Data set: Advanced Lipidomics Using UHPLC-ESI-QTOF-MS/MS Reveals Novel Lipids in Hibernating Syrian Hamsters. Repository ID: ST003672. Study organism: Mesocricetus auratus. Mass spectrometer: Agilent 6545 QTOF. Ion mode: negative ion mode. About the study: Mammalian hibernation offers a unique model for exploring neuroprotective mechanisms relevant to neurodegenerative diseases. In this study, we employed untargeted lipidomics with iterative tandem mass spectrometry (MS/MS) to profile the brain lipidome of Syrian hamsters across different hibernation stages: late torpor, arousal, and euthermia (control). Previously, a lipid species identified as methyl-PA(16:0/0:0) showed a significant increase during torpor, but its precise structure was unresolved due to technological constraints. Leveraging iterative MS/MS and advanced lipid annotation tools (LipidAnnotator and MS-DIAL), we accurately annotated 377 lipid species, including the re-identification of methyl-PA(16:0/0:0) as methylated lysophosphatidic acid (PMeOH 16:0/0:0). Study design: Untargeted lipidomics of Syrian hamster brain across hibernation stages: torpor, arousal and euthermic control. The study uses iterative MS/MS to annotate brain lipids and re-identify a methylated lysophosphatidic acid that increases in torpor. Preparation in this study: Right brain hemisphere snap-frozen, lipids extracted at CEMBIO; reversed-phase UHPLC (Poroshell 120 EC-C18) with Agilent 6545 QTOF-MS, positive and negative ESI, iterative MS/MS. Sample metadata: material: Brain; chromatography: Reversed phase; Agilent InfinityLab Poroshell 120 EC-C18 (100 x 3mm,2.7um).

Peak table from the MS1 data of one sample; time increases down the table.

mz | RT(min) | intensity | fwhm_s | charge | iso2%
733.521 | 5.65 | 4.7e2 | 9 | - | -
734.914 | 5.67 | 1.4e3 | 5 | 2 | -
170.832 | 5.67 | 5.4e2 | 34 | - | -
168.972 | 5.68 | 1.7e3 | 35 | - | -
798.527 | 5.68 | 9.5e2 | 8 | 1 | -
265.007 | 5.68 | 5.2e2 | 27 | - | -
174.953 | 5.68 | 4.7e2 | 16 | - | -
124.966 | 5.68 | 4.6e2 | 12 | - | -
442.390 | 5.70 | 7.1e2 | 5 | - | -
352.998 | 5.72 | 5.6e2 | 37 | - | -
468.406 | 5.74 | 1.4e3 | 5 | - | -
782.533 | 5.74 | 6.5e2 | 7 | - | -
759.534 | 5.74 | 4.5e2 | 7 | - | -
1098.047 | 5.76 | 1.3e3 | 6 | 2 | -
862.616 | 5.76 | 1.0e3 | 7 | 1 | -
1109.037 | 5.76 | 9.7e2 | 5 | 2 | -
89.024 | 5.76 | 7.2e2 | 53 | - | -
477.358 | 5.76 | 6.3e2 | 8 | - | -
439.378 | 5.78 | 1.6e3 | 49 | - | -
517.400 | 5.78 | 6.0e2 | 4 | - | -
742.538 | 5.79 | 9.4e2 | 7 | 1 | -
499.379 | 5.81 | 1.3e3 | 5 | - | -
213.185 | 5.81 | 4.4e2 | 14 | - | -
881.518 | 5.83 | 1.4e3 | 5 | 1 | -
127.076 | 5.83 | 5.9e2 | 14 | - | -
117.019 | 5.83 | 5.7e2 | 59 | - | -
421.297 | 5.83 | 5.1e2 | 11 | - | -
1170.536 | 5.83 | 4.4e2 | 4 | - | -
1077.043 | 5.85 | 1.8e3 | 7 | 2 | -
1088.033 | 5.85 | 1.8e3 | 7 | 2 | -
1129.035 | 5.85 | 8.6e2 | 5 | 2 | -
919.646 | 5.85 | 6.6e2 | 7 | - | -
194.082 | 5.85 | 4.3e2 | 11 | - | -
638.536 | 5.86 | 1.7e3 | 6 | 1 | -
807.504 | 5.86 | 6.8e2 | 6 | - | -
411.384 | 5.86 | 6.3e2 | 35 | - | -
892.626 | 5.86 | 6.2e2 | 13 | 1 | 53
664.529 | 5.86 | 4.6e2 | 5 | - | -
856.651 | 5.88 | 2.5e3 | 12 | 1 | 18
780.525 | 5.88 | 9.7e2 | 8 | 1 | -
641.509 | 5.88 | 8.3e2 | 7 | - | -
473.385 | 5.90 | 1.7e3 | 5 | - | -
733.549 | 5.90 | 7.1e2 | 5 | - | -
798.529 | 5.92 | 5.5e2 | 6 | - | -
253.082 | 5.95 | 6.1e2 | 149 | - | -
299.258 | 5.95 | 4.4e2 | 78 | - | -
345.014 | 5.97 | 5.2e2 | 31 | - | -
176.948 | 5.99 | 4.8e2 | 47 | - | -
172.829 | 5.99 | 4.4e2 | 20 | - | -
941.003 | 6.00 | 2.2e3 | 170 | - | -
417.334 | 6.00 | 2.0e3 | 4 | 1 | -
939.521 | 6.00 | 8.9e2 | 5 | 1 | -
101.061 | 6.00 | 4.7e2 | 9 | - | -
904.619 | 6.02 | 6.3e2 | 6 | 1 | -
566.478 | 6.04 | 1.0e3 | 5 | 1 | -
790.501 | 6.04 | 6.4e2 | 4 | - | -
158.939 | 6.04 | 5.7e2 | 57 | - | -
569.452 | 6.04 | 4.4e2 | 5 | - | -
840.655 | 6.06 | 1.2e3 | 18 | - | -
719.486 | 6.06 | 8.7e2 | 14 | - | -
102.965 | 6.06 | 6.9e2 | 23 | - | -
792.527 | 6.06 | 4.5e2 | 4 | - | -
878.613 | 6.08 | 1.2e3 | 6 | 1 | -
551.011 | 6.08 | 4.4e2 | 32 | - | -
834.585 | 6.09 | 2.0e3 | 7 | 1 | 17
862.615 | 6.09 | 1.1e3 | 9 | 1 | -
916.591 | 6.09 | 6.8e2 | 7 | - | -
833.518 | 6.09 | 6.8e2 | 14 | - | -
127.076 | 6.09 | 5.3e2 | 49 | - | -
804.519 | 6.11 | 8.1e2 | 6 | 1 | -
449.339 | 6.13 | 7.1e2 | 5 | - | -
451.330 | 6.13 | 5.7e2 | 16 | - | -
433.368 | 6.13 | 5.4e2 | 5 | - | -
594.455 | 6.15 | 5.9e2 | 6 | - | -
499.400 | 6.16 | 1.3e3 | 6 | 1 | -
841.659 | 6.16 | 9.0e2 | 8 | - | -
876.632 | 6.16 | 6.8e2 | 7 | - | -
883.532 | 6.16 | 5.7e2 | 6 | - | -
716.522 | 6.16 | 5.4e2 | 13 | - | -
173.081 | 6.16 | 4.8e2 | 6 | - | -
935.938 | 6.16 | 4.6e2 | 6 | 2 | -
801.942 | 6.18 | 3.2e3 | 6 | 2 | -
771.931 | 6.18 | 1.7e3 | 6 | 2 | -
903.651 | 6.18 | 1.4e3 | 5 | 1 | -
1566.848 | 6.18 | 1.1e3 | 6 | 1 | 44
1626.869 | 6.18 | 1.0e3 | 6 | 1 | 46
1648.850 | 6.18 | 6.3e2 | 6 | 1 | -
926.672 | 6.18 | 5.4e2 | 5 | - | -
157.123 | 6.18 | 4.3e2 | 8 | - | -
745.501 | 6.20 | 1.1e3 | 6 | 1 | -
421.298 | 6.20 | 5.2e2 | 16 | - | -
126.058 | 6.20 | 5.1e2 | 22 | - | -
101.060 | 6.20 | 5.1e2 | 11 | - | -
947.427 | 6.20 | 4.7e2 | 4 | - | -
769.501 | 6.22 | 1.4e3 | 6 | 1 | 22
154.947 | 6.22 | 5.1e2 | 25 | - | -
396.316 | 6.22 | 4.8e2 | 61 | - | -
806.497 | 6.23 | 7.2e2 | 20 | - | -
860.602 | 6.25 | 5.0e2 | 15 | - | -
180.939 | 6.25 | 4.6e2 | 7 | - | -
441.033 | 6.27 | 4.5e2 | 10 | - | -
799.011 | 6.27 | 4.3e2 | 19 | - | -
952.500 | 6.29 | 8.4e2 | 9 | - | -
185.154 | 6.29 | 4.6e2 | 4 | - | -
953.001 | 6.31 | 9.1e2 | 6 | 1 | -
953.503 | 6.31 | 5.0e2 | 5 | 2 | -
742.538 | 6.31 | 4.8e2 | 16 | - | -
780.517 | 6.32 | 6.1e2 | 6 | - | -
339.247 | 6.32 | 4.3e2 | 8 | - | -
868.000 | 6.34 | 4.3e2 | 13 | - | -
904.542 | 6.36 | 2.1e3 | 6 | 1 | 18
986.545 | 6.37 | 6.3e2 | 5 | - | -
132.922 | 6.37 | 6.2e2 | 51 | - | -
838.640 | 6.37 | 5.6e2 | 9 | - | -
758.531 | 6.37 | 4.3e2 | 11 | - | -
942.486 | 6.39 | 1.1e3 | 9 | 2 | -
1013.496 | 6.39 | 6.6e2 | 14 | 2 | -
782.531 | 6.39 | 4.7e2 | 10 | - | -
337.235 | 6.39 | 4.7e2 | 60 | - | -
931.494 | 6.41 | 2.1e3 | 14 | 2 | -
158.975 | 6.41 | 8.3e2 | 24 | - | -
983.993 | 6.41 | 5.2e2 | 42 | - | -
715.973 | 6.42 | 8.9e2 | 134 | - | -
779.591 | 6.42 | 7.9e2 | 6 | 1 | -
1179.736 | 6.42 | 5.7e2 | 4 | - | -
185.081 | 6.44 | 6.4e2 | 13 | - | -
454.397 | 6.44 | 5.7e2 | 37 | - | -
782.497 | 6.44 | 5.6e2 | 15 | - | -
116.972 | 6.46 | 7.3e2 | 26 | - | -
699.477 | 6.46 | 4.7e2 | 45 | - | -
481.425 | 6.46 | 4.5e2 | 44 | - | -
156.943 | 6.48 | 5.7e2 | 86 | - | -
379.358 | 6.49 | 1.1e3 | 8 | 1 | -
972.496 | 6.49 | 7.8e2 | 7 | 2 | -
815.485 | 6.49 | 6.1e2 | 5 | - | -
932.998 | 6.51 | 6.2e2 | 14 | - | -
767.498 | 6.55 | 7.9e2 | 6 | - | -
392.352 | 6.56 | 2.0e3 | 6 | 1 | -
453.394 | 6.56 | 1.4e3 | 40 | - | -
741.468 | 6.56 | 7.6e2 | 15 | - | -
798.529 | 6.56 | 6.9e2 | 6 | - | -
213.058 | 6.56 | 6.6e2 | 16 | - | -
236.078 | 6.60 | 2.2e3 | 173 | - | -
848.555 | 6.60 | 1.7e3 | 7 | 1 | 20
970.550 | 6.60 | 1.4e3 | 5 | 1 | -
888.548 | 6.61 | 3.5e3 | 7 | 1 | 18
695.546 | 6.61 | 6.2e2 | 16 | - | -
686.528 | 6.61 | 4.4e2 | 24 | - | -
142.020 | 6.63 | 7.1e2 | 33 | - | -
625.461 | 6.63 | 5.8e2 | 7 | - | -
199.170 | 6.67 | 5.3e2 | 65 | - | -
306.995 | 6.67 | 4.4e2 | 27 | - | -
545.385 | 6.68 | 1.1e3 | 7 | 1 | -
874.571 | 6.68 | 6.7e2 | 7 | 1 | -
517.298 | 6.68 | 5.4e2 | 56 | - | -
747.495 | 6.70 | 1.3e3 | 5 | 1 | -
685.524 | 6.70 | 1.2e3 | 18 | - | -
791.484 | 6.70 | 8.0e2 | 6 | 1 | -
110.007 | 6.70 | 5.6e2 | 36 | - | -
873.485 | 6.70 | 4.4e2 | 4 | - | -
793.514 | 6.72 | 1.1e3 | 7 | 1 | -
180.939 | 6.72 | 5.4e2 | 40 | - | -
997.012 | 6.73 | 7.5e2 | 130 | - | -
657.505 | 6.73 | 4.9e2 | 12 | - | -
654.530 | 6.75 | 9.8e2 | 14 | - | -
168.836 | 6.75 | 5.5e2 | 37 | - | -
185.081 | 6.77 | 4.6e2 | 28 | - | -
809.517 | 6.79 | 2.7e3 | 6 | 1 | -
79.965 | 6.79 | 4.6e2 | 15 | - | -
824.555 | 6.80 | 2.1e3 | 6 | 1 | 28
228.938 | 6.80 | 7.1e2 | 19 | - | -
487.400 | 6.80 | 5.7e2 | 6 | - | -
782.534 | 6.80 | 5.7e2 | 5 | - | -
673.481 | 6.82 | 2.9e3 | 8 | 1 | -
735.496 | 6.82 | 7.3e2 | 7 | - | -
174.953 | 6.82 | 5.0e2 | 32 | - | -
669.530 | 6.84 | 8.6e2 | 13 | 1 | -
832.560 | 6.86 | 1.9e3 | 8 | 1 | -
1006.008 | 6.87 | 6.2e2 | 64 | - | -
176.949 | 6.87 | 5.3e2 | 60 | - | -
167.975 | 6.90 | 6.1e2 | 46 | - | -
636.520 | 6.92 | 9.3e2 | 8 | 1 | -
696.550 | 6.92 | 4.6e2 | 12 | - | -
917.536 | 6.94 | 1.1e3 | 10 | 1 | -
999.538 | 6.94 | 5.1e2 | 11 | - | -
942.005 | 6.94 | 4.8e2 | 164 | - | -
723.495 | 6.95 | 1.8e3 | 6 | 1 | -
858.577 | 6.95 | 8.1e2 | 9 | 1 | -
93.046 | 6.95 | 4.7e2 | 9 | - | -
909.548 | 6.97 | 2.3e3 | 7 | 1 | 20
147.004 | 6.97 | 1.2e3 | 18 | - | -
481.425 | 6.97 | 5.5e2 | 5 | - | -
780.517 | 6.97 | 5.0e2 | 5 | - | -
167.010 | 6.97 | 4.5e2 | 10 | - | -
850.571 | 6.98 | 6.1e2 | 15 | - | -
470.420 | 6.98 | 4.5e2 | 4 | - | -
120.039 | 7.00 | 6.1e2 | 64 | - | -
695.546 | 7.00 | 5.5e2 | 14 | - | -
170.833 | 7.02 | 7.6e2 | 39 | - | -
102.931 | 7.02 | 5.9e2 | 75 | - | -
168.972 | 7.03 | 2.0e3 | 51 | - | -
890.562 | 7.04 | 7.7e2 | 6 | - | -
325.311 | 7.04 | 4.5e2 | 16 | - | -
721.501 | 7.06 | 1.7e3 | 7 | 1 | -
809.509 | 7.06 | 1.6e3 | 8 | 1 | -
156.943 | 7.06 | 5.4e2 | 17 | - | -
345.015 | 7.06 | 5.2e2 | 66 | - | -
622.465 | 7.08 | 7.4e2 | 7 | - | -
172.829 | 7.08 | 7.2e2 | 10 | - | -
352.998 | 7.08 | 5.6e2 | 31 | - | -
571.468 | 7.09 | 1.9e3 | 7 | 1 | -
347.011 | 7.09 | 1.8e3 | 77 | - | -
143.991 | 7.09 | 8.0e2 | 9 | - | -
89.024 | 7.09 | 7.0e2 | 22 | - | -
508.473 | 7.09 | 5.9e2 | 8 | - | -
146.967 | 7.11 | 9.6e2 | 32 | - | -
544.449 | 7.11 | 9.4e2 | 8 | - | -
80.917 | 7.11 | 4.8e2 | 29 | - | -
861.548 | 7.13 | 2.4e3 | 10 | 1 | 16
253.217 | 7.13 | 5.2e2 | 22 | - | -
996.009 | 7.15 | 2.6e3 | 172 | - | -
383.316 | 7.15 | 6.0e2 | 51 | - | -
782.530 | 7.15 | 5.0e2 | 10 | - | -
551.011 | 7.15 | 5.0e2 | 24 | - | -
393.317 | 7.15 | 4.8e2 | 44 | - | -
519.281 | 7.15 | 4.7e2 | 8 | - | -
699.495 | 7.17 | 1.6e3 | 10 | 1 | -
227.201 | 7.17 | 1.3e3 | 10 | - | -
460.330 | 7.17 | 9.6e2 | 7 | - | -
495.440 | 7.17 | 4.8e2 | 5 | - | -
843.583 | 7.18 | 2.9e3 | 7 | 1 | 17
511.349 | 7.18 | 2.2e3 | 74 | - | -
787.574 | 7.18 | 7.7e2 | 9 | - | -
481.425 | 7.18 | 5.8e2 | 10 | - | -
925.587 | 7.20 | 1.7e3 | 9 | 1 | -
738.623 | 7.20 | 6.1e2 | 8 | - | -
1089.591 | 7.20 | 5.5e2 | 7 | 1 | -
293.176 | 7.22 | 1.9e3 | 39 | - | -
1049.555 | 7.22 | 1.5e3 | 7 | 1 | -
829.520 | 7.22 | 1.4e3 | 9 | 1 | -
1007.588 | 7.22 | 9.7e2 | 9 | 1 | -
911.523 | 7.22 | 7.9e2 | 9 | 1 | -
1131.562 | 7.22 | 6.4e2 | 8 | - | -
559.353 | 7.22 | 4.8e2 | 9 | - | -
967.552 | 7.23 | 3.1e3 | 7 | 1 | 21
481.323 | 7.23 | 2.1e3 | 12 | 1 | -
673.481 | 7.23 | 1.8e3 | 9 | 1 | -
182.970 | 7.23 | 9.7e2 | 5 | - | -
737.538 | 7.23 | 9.0e2 | 6 | - | -
183.005 | 7.23 | 7.9e2 | 10 | - | -
741.598 | 7.23 | 7.2e2 | 4 | - | -
693.530 | 7.23 | 6.8e2 | 13 | - | -
521.368 | 7.23 | 6.5e2 | 17 | - | -
764.615 | 7.23 | 5.6e2 | 6 | - | -
993.531 | 7.23 | 5.0e2 | 6 | 1 | -
383.174 | 7.23 | 4.8e2 | 11 | - | -
511.017 | 7.25 | 2.1e3 | 8 | 1 | -
593.019 | 7.25 | 1.7e3 | 10 | - | -
469.028 | 7.25 | 1.7e3 | 10 | - | -
149.979 | 7.25 | 1.5e3 | 8 | - | -
223.019 | 7.25 | 1.1e3 | 56 | - | -
859.513 | 7.25 | 1.0e3 | 8 | 1 | -
99.023 | 7.25 | 9.8e2 | 13 | - | -
419.301 | 7.25 | 8.8e2 | 13 | - | -
471.002 | 7.25 | 8.5e2 | 9 | - | -
429.013 | 7.25 | 7.7e2 | 10 | - | -
126.058 | 7.25 | 7.5e2 | 14 | - | -
172.002 | 7.25 | 6.6e2 | 11 | - | -
87.004 | 7.25 | 6.2e2 | 11 | - | -
717.011 | 7.25 | 6.2e2 | 11 | - | -
265.008 | 7.25 | 5.8e2 | 18 | - | -
799.013 | 7.25 | 5.3e2 | 7 | - | -
306.995 | 7.25 | 5.0e2 | 18 | - | -
405.284 | 7.25 | 5.0e2 | 17 | - | -
635.007 | 7.25 | 4.9e2 | 8 | - | -
656.975 | 7.25 | 4.6e2 | 6 | - | -
535.337 | 7.25 | 4.5e2 | 12 | - | -
818.533 | 7.27 | 2.8e3 | 6 | 1 | -
319.230 | 7.27 | 2.1e3 | 11 | - | -
387.026 | 7.27 | 2.1e3 | 42 | - | -
297.152 | 7.27 | 1.9e3 | 10 | 1 | -
84.012 | 7.27 | 1.5e3 | 8 | - | -
305.022 | 7.27 | 1.4e3 | 12 | - | -
172.998 | 7.27 | 1.4e3 | 7 | - | -
393.373 | 7.27 | 1.1e3 | 11 | 1 | -
928.551 | 7.27 | 1.0e3 | 6 | 1 | -
65.002 | 7.27 | 1.0e3 | 10 | - | -
485.272 | 7.27 | 1.0e3 | 6 | - | -
862.565 | 7.27 | 9.8e2 | 5 | - | -
533.359 | 7.27 | 9.8e2 | 8 | 1 | -
675.022 | 7.27 | 9.5e2 | 9 | - | -
742.538 | 7.27 | 9.3e2 | 8 | 1 | -
561.349 | 7.27 | 8.2e2 | 6 | - | -
574.972 | 7.27 | 7.7e2 | 6 | - | -
492.970 | 7.27 | 7.0e2 | 7 | - | -
150.999 | 7.27 | 6.3e2 | 12 | - | -
337.235 | 7.27 | 6.2e2 | 20 | - | -
170.833 | 7.27 | 4.8e2 | 7 | - | -
536.343 | 7.27 | 4.8e2 | 6 | - | -
95.976 | 7.27 | 4.4e2 | 7 | - | -
247.979 | 7.27 | 4.4e2 | 8 | - | -
803.563 | 7.28 | 2.6e3 | 5 | 1 | 20
507.354 | 7.28 | 2.4e3 | 12 | 1 | 15
776.543 | 7.28 | 2.3e3 | 5 | 1 | 34
826.582 | 7.28 | 2.3e3 | 5 | 1 | -
659.467 | 7.28 | 2.0e3 | 6 | 1 | -
119.924 | 7.28 | 1.5e3 | 9 | - | -
123.968 | 7.28 | 1.5e3 | 8 | - | -
265.147 | 7.28 | 1.5e3 | 9 | - | -
735.496 | 7.28 | 1.2e3 | 7 | 1 | -
452.355 | 7.28 | 1.2e3 | 5 | - | -
775.510 | 7.28 | 1.1e3 | 5 | - | -
846.547 | 7.28 | 1.1e3 | 9 | 1 | -
489.375 | 7.28 | 9.6e2 | 7 | - | -
309.173 | 7.28 | 9.4e2 | 11 | - | -
96.960 | 7.28 | 9.2e2 | 11 | - | -
523.331 | 7.28 | 8.6e2 | 14 | - | -
785.497 | 7.28 | 8.1e2 | 7 | 1 | -
806.575 | 7.28 | 7.5e2 | 7 | - | -
920.613 | 7.28 | 6.6e2 | 8 | 1 | -
744.551 | 7.28 | 6.2e2 | 17 | - | -
537.341 | 7.28 | 6.2e2 | 5 | - | -
800.588 | 7.28 | 5.7e2 | 7 | - | -
1208.463 | 7.28 | 5.5e2 | 5 | - | -
148.982 | 7.28 | 5.5e2 | 5 | - | -
410.967 | 7.28 | 5.5e2 | 5 | - | -
825.585 | 7.28 | 4.6e2 | 4 | - | -
659.514 | 7.28 | 4.4e2 | 4 | - | -
1020.516 | 7.30 | 3.1e3 | 9 | 1 | 24
740.567 | 7.30 | 2.2e3 | 7 | 1 | -
744.517 | 7.30 | 2.0e3 | 6 | 1 | -
580.395 | 7.30 | 1.9e3 | 14 | 1 | -
1102.519 | 7.30 | 1.8e3 | 8 | 1 | 23
711.496 | 7.30 | 1.5e3 | 9 | 1 | -
1184.521 | 7.30 | 1.1e3 | 10 | 1 | -
499.356 | 7.30 | 1.1e3 | 8 | - | -
124.966 | 7.30 | 9.5e2 | 13 | - | -
786.570 | 7.30 | 6.7e2 | 9 | - | -
1044.457 | 7.30 | 6.0e2 | 7 | 1 | -
1266.521 | 7.30 | 5.6e2 | 9 | 1 | -
1226.508 | 7.30 | 5.4e2 | 6 | - | -
64.005 | 7.30 | 4.5e2 | 5 | - | -
1126.461 | 7.30 | 4.3e2 | 8 | - | -
864.497 | 7.31 | 2.1e3 | 14 | - | -
313.165 | 7.31 | 5.1e2 | 17 | - | -
320.234 | 7.31 | 4.7e2 | 8 | - | -
960.494 | 7.33 | 4.6e2 | 14 | - | -
294.179 | 7.33 | 4.3e2 | 15 | - | -
954.487 | 7.33 | 4.3e2 | 15 | - | -
735.540 | 7.34 | 3.4e3 | 6 | 1 | -
832.549 | 7.34 | 3.0e3 | 7 | 1 | -
1028.503 | 7.34 | 6.6e2 | 11 | - | -
878.492 | 7.34 | 5.9e2 | 15 | - | -
411.276 | 7.34 | 4.9e2 | 25 | - | -
713.556 | 7.34 | 4.7e2 | 4 | - | -
221.154 | 7.34 | 4.4e2 | 22 | - | -
459.326 | 7.36 | 2.3e3 | 29 | - | -
497.359 | 7.36 | 1.5e3 | 8 | 1 | -
946.500 | 7.36 | 1.1e3 | 12 | - | -
529.461 | 7.36 | 9.8e2 | 14 | - | -
784.571 | 7.36 | 8.9e2 | 8 | 1 | -
865.501 | 7.36 | 8.6e2 | 12 | - | -
134.894 | 7.36 | 5.5e2 | 6 | - | -
295.227 | 7.36 | 4.6e2 | 12 | - | -
469.300 | 7.38 | 1.3e3 | 56 | - | -
496.363 | 7.38 | 7.8e2 | 7 | - | -
650.266 | 7.38 | 5.2e2 | 14 | - | -
325.310 | 7.38 | 4.9e2 | 10 | - | -
534.489 | 7.39 | 2.8e3 | 7 | 1 | -
620.504 | 7.39 | 1.7e3 | 8 | 1 | -
758.578 | 7.39 | 1.7e3 | 9 | 1 | -
570.465 | 7.39 | 1.3e3 | 9 | 1 | 36
983.002 | 7.39 | 9.1e2 | 14 | - | -
98.939 | 7.39 | 6.2e2 | 99 | - | -
369.300 | 7.39 | 6.1e2 | 78 | - | -
862.552 | 7.39 | 5.4e2 | 10 | - | -
698.557 | 7.39 | 5.2e2 | 7 | - | -
941.488 | 7.39 | 4.7e2 | 11 | - | -
648.481 | 7.41 | 2.0e3 | 8 | 1 | -
758.533 | 7.41 | 1.4e3 | 9 | 1 | -
467.410 | 7.41 | 1.0e3 | 34 | 1 | -
946.577 | 7.41 | 9.6e2 | 8 | 1 | -
947.503 | 7.41 | 7.3e2 | 13 | - | -
734.533 | 7.41 | 5.3e2 | 10 | - | -
597.484 | 7.43 | 3.5e3 | 9 | 1 | 9
864.575 | 7.43 | 3.0e3 | 9 | 1 | 19
101.934 | 7.43 | 1.2e3 | 9 | - | -
964.509 | 7.43 | 5.9e2 | 11 | - | -
622.487 | 7.44 | 1.5e3 | 11 | 1 | -
127.075 | 7.44 | 6.2e2 | 32 | - | -
271.227 | 7.44 | 6.0e2 | 154 | - | -
811.514 | 7.44 | 4.5e2 | 7 | - | -
167.976 | 7.44 | 4.4e2 | 11 | - | -
773.533 | 7.46 | 2.6e3 | 10 | 1 | 14
1572.896 | 7.46 | 1.0e3 | 8 | 1 | -
421.297 | 7.48 | 5.7e2 | 41 | - | -
365.266 | 7.48 | 5.1e2 | 14 | - | -
770.533 | 7.49 | 2.5e3 | 8 | 1 | 15
1175.773 | 7.49 | 5.5e2 | 6 | 1 | -
718.536 | 7.49 | 4.7e2 | 5 | - | -
